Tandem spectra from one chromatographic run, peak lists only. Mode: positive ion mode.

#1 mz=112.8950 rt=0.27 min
strong (>30%): 112.8946
medium (5-30%): 86.0699 95.0252 95.0597 96.0581
weak (<5%): 110.0267

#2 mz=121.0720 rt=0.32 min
strong (>30%): 121.0712
medium (5-30%): 76.0230 98.0219

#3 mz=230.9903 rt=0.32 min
strong (>30%): 230.9897
medium (5-30%): 114.8943 116.0711 118.0852 154.0319 158.1170 158.9964 170.0892 179.9341 221.0093

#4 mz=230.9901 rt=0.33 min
strong (>30%): 230.9899
medium (5-30%): 116.9645 141.9559 163.1049 171.0721 179.0589 181.0175 205.0099 207.0303 218.0033

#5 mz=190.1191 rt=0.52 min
strong (>30%): 190.1179
medium (5-30%): 84.9593 85.0626 128.0701 130.0583 144.0734 145.1066 151.9668 166.9904 173.0672

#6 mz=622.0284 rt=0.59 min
strong (>30%): 622.0294
medium (5-30%): 125.9940 243.9341 245.9350 372.9584 455.9760 477.9862 489.4708 539.9976
weak (<5%): 410.0884

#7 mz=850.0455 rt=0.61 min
strong (>30%): 807.9969 850.0522
medium (5-30%): 319.9340 429.9573 472.9533 565.9830 583.9735 675.9794 809.0014 810.0111

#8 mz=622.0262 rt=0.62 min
strong (>30%): 622.0286
medium (5-30%): 294.0910 337.0164 347.8855 413.9776 468.1957 475.9913 540.0013
weak (<5%): 137.0614 559.9877

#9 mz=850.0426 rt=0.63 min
strong (>30%): 808.0042
medium (5-30%): 245.9313 254.9713 523.9545 543.9603 675.9680 693.9890 809.0102 846.4813 850.0408

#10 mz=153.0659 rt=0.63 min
strong (>30%): 153.0645
medium (5-30%): 106.9895 116.9372 126.9997 149.0295

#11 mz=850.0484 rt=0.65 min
strong (>30%): 808.0041
medium (5-30%): 319.9339 439.9871 463.3572 635.8823 675.9966 695.9781 809.0037 810.0010 850.0479

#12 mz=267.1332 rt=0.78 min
strong (>30%): 267.1326
medium (5-30%): 126.0916 127.0905 128.1539 134.9439 136.0592 155.0360 227.9932 246.9728 250.9257

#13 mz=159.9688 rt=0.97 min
strong (>30%): 131.9727 159.9686
medium (5-30%): 97.9683 100.0759 113.9612 114.9682 116.9825 141.9546 143.0012 149.9790

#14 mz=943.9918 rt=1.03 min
strong (>30%): 944.0021
medium (5-30%): 190.9408 408.7883 614.7789 652.8954 690.8064 734.0456 780.9021 908.7883 941.9976

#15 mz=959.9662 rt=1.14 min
strong (>30%): 959.9694
medium (5-30%): 320.0984 347.0444 427.4866 487.1714 527.8824 550.7220 851.7338 922.0109 957.9178

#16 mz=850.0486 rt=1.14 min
strong (>30%): 808.0005
medium (5-30%): 143.0388 185.9424 312.9980 323.9436 332.8798 675.9832 807.8795 810.0328 850.0540

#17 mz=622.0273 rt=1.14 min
strong (>30%): 622.0312
medium (5-30%): 265.9463 382.0871 393.9765 443.1997 476.0037 488.0118 496.4724 512.8692 591.1439

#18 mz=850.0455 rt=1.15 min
strong (>30%): 807.9999
medium (5-30%): 175.9891 245.9396 429.9762 463.8536 655.9705 675.9727 807.8911 808.9830 850.0527

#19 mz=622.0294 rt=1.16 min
strong (>30%): 622.0323
medium (5-30%): 227.9981 246.9318 311.0039 311.9447 393.9711 439.9593 477.9848 504.8823 539.9946

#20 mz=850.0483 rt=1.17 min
strong (>30%): 808.0040 850.0502
medium (5-30%): 212.9117 245.9370 468.9956 480.0175 675.9666 693.9896 807.8939 808.9989

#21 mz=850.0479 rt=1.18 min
strong (>30%): 807.9966 809.0181
medium (5-30%): 245.9420 411.9488 675.9821 765.8196 807.6942 807.8709 807.9397 850.0411

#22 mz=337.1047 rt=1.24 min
strong (>30%): 337.1070
medium (5-30%): 99.0648 161.0983 166.9490 220.9761 261.0301 334.9731

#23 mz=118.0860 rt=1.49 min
strong (>30%): 118.0836
weak (<5%): 89.0160

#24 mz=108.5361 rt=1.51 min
strong (>30%): 77.9964 87.0033 97.9088

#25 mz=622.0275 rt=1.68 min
strong (>30%): 622.0251
medium (5-30%): 185.9452 225.0374 267.9485 288.8753 290.9254 291.9362 332.9264 393.9568 455.9921

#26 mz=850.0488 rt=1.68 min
strong (>30%): 808.0031 850.0605
medium (5-30%): 245.9355 246.9212 415.8524 537.8849 563.9904 624.0362 755.4129 809.0183

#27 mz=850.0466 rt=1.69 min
strong (>30%): 807.9986 850.0495
medium (5-30%): 208.9241 254.9709 299.9180 435.7920 635.9692 676.9496 731.7980 809.0114

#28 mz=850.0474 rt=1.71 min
strong (>30%): 808.0051 850.0485
medium (5-30%): 276.9590 656.9590 676.9760 695.9957 715.3824 721.3619 747.8412 809.0032

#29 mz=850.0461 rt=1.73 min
strong (>30%): 808.0076 850.0468
medium (5-30%): 158.9662 306.9875 380.9641 434.8944 451.9486 507.1131 675.9857 809.0134

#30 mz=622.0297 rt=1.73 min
strong (>30%): 622.0270
medium (5-30%): 127.9955 245.9312 269.9386 288.9213 455.9769 477.9863 513.7315 528.8778 558.0196

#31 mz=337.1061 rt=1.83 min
strong (>30%): 337.1056
medium (5-30%): 201.0070 205.0262 250.9404 271.8986 273.9693 279.0728 286.9774 309.0672 318.8853

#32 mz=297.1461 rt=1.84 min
strong (>30%): 297.1453
medium (5-30%): 83.0487 84.0811 97.0980 169.0507 193.1307 239.1076 257.2536 258.9089 272.9877

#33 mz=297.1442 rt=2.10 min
strong (>30%): 297.1471
medium (5-30%): 126.0566 192.1020 210.1074 240.0525 241.8888 252.1374 254.9245 255.1396 257.2558

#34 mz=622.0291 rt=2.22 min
strong (>30%): 622.0305
medium (5-30%): 83.0199 243.9554 245.9343 287.9392 290.0098 373.9702 417.9771 501.0409 540.0239

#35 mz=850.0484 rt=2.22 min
strong (>30%): 808.0005
medium (5-30%): 563.9600 675.8645 675.9878 692.9769 694.0050 744.8745 808.8429 809.0135 850.0463

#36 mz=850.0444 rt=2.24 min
strong (>30%): 807.9988 850.0423
medium (5-30%): 357.9496 523.9560 543.9658 563.9663 714.4203 807.9144 809.0065 810.4733

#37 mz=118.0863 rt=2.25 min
strong (>30%): 118.0851
medium (5-30%): 117.9619 117.9809

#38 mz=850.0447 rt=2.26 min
strong (>30%): 807.9960 850.0531
medium (5-30%): 368.9842 675.9856 769.8657 809.0078
weak (<5%): 349.9802 406.9291 655.9673 762.3164

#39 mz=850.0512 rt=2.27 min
strong (>30%): 807.9973 850.0525
medium (5-30%): 210.9068 319.9394 355.9780 665.7230 675.9767 749.9433 808.8550 809.0104

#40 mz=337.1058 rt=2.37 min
strong (>30%): 337.1051
medium (5-30%): 116.9718 201.0294 224.9097 250.8230 258.8851 262.1309 262.9597 271.9045 302.8891

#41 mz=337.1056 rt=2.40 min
strong (>30%): 337.1073
medium (5-30%): 130.0662 140.9179 158.9587 259.0523 264.9452 295.0963 312.9076 318.0833 335.1799

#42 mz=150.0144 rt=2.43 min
strong (>30%): 150.0134
medium (5-30%): 84.9607 99.0026 122.0193 129.0558 131.0147 132.0042 133.0264 133.9256 145.9982

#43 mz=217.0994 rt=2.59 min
strong (>30%): 144.0828 217.0971
medium (5-30%): 125.0514 131.0664 145.0832 163.0524 172.1379 192.0237 195.0608

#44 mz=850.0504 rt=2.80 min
strong (>30%): 807.9954 809.0111 850.0486
medium (5-30%): 292.9846 402.9707 451.9531 454.9206 639.8815 676.0163 708.7204

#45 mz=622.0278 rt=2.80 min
strong (>30%): 622.0275
medium (5-30%): 246.9207 284.9072 289.9547 400.9721 444.9229 467.0095 516.0117 540.0001 547.1213

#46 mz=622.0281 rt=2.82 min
strong (>30%): 622.0292
medium (5-30%): 252.9072 316.1360 323.9864 331.9650 431.9791 515.9030 540.0155 543.8764 598.4791

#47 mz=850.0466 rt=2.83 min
strong (>30%): 808.0004 809.0117 850.0414
medium (5-30%): 212.9164 247.9369 562.0573 569.9904 650.9229 656.9133 807.9409

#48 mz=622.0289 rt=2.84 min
strong (>30%): 622.0295
medium (5-30%): 289.9498 351.9677 412.9863 417.9322 457.9036 477.9843 479.8366 504.9225 557.9983

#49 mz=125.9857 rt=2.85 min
strong (>30%): 84.9588
medium (5-30%): 102.9608 116.9730

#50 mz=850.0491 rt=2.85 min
strong (>30%): 808.0018 850.0375
medium (5-30%): 312.9739 525.0087 675.9755 676.9842 808.9976
weak (<5%): 575.0020 739.8973 782.1342

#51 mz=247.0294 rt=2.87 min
strong (>30%): 149.0600 229.0164
medium (5-30%): 107.0468 119.0496 149.0177 150.0634 159.0580 176.9641 201.0182 228.9821

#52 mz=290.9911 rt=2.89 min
strong (>30%): 211.0349 290.9917
medium (5-30%): 125.9390 129.0508 205.0716 230.0459 231.0102 254.9898 278.6966 279.1638

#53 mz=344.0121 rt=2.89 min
strong (>30%): 223.0269 238.9989 240.0068 241.0345 320.9972 336.9673
medium (5-30%): 205.0173 220.9909 242.9958 318.9633

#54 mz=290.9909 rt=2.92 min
strong (>30%): 211.0320 290.9917
medium (5-30%): 151.0661 201.0756 266.9445
weak (<5%): 209.0110 212.0204

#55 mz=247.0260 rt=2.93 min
strong (>30%): 149.0605 229.0196
medium (5-30%): 121.0642 150.0642 186.1161 201.0252 211.0076 219.0290 230.0105 231.0087

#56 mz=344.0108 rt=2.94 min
strong (>30%): 205.0120 220.9849 223.0300 238.9977 241.0413 320.9961 336.9684
medium (5-30%): 187.0094 206.0337 303.9989

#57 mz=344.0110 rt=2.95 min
strong (>30%): 205.0181 223.0262 238.9998 241.0381 320.9946 336.9685
medium (5-30%): 218.9777 220.9951 240.0002 327.1293

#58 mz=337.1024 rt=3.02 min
strong (>30%): 337.1048
medium (5-30%): 83.0221 128.0660 209.9669 223.0266 223.0988 261.0244 303.1238 307.0475 313.9958

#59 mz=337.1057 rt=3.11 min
strong (>30%): 337.1047
medium (5-30%): 137.1354 163.0388 230.1236 244.9298 250.9391 255.1463 263.1388 294.0038 295.0089

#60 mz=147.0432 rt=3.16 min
strong (>30%): 147.0451
medium (5-30%): 86.9619 97.0299 100.9915 119.0483 125.0176 130.0779 135.0097

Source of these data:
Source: Mus musculus
Instrument: maXis
Material: urine
Treatment: saline, Streptococcus
Study: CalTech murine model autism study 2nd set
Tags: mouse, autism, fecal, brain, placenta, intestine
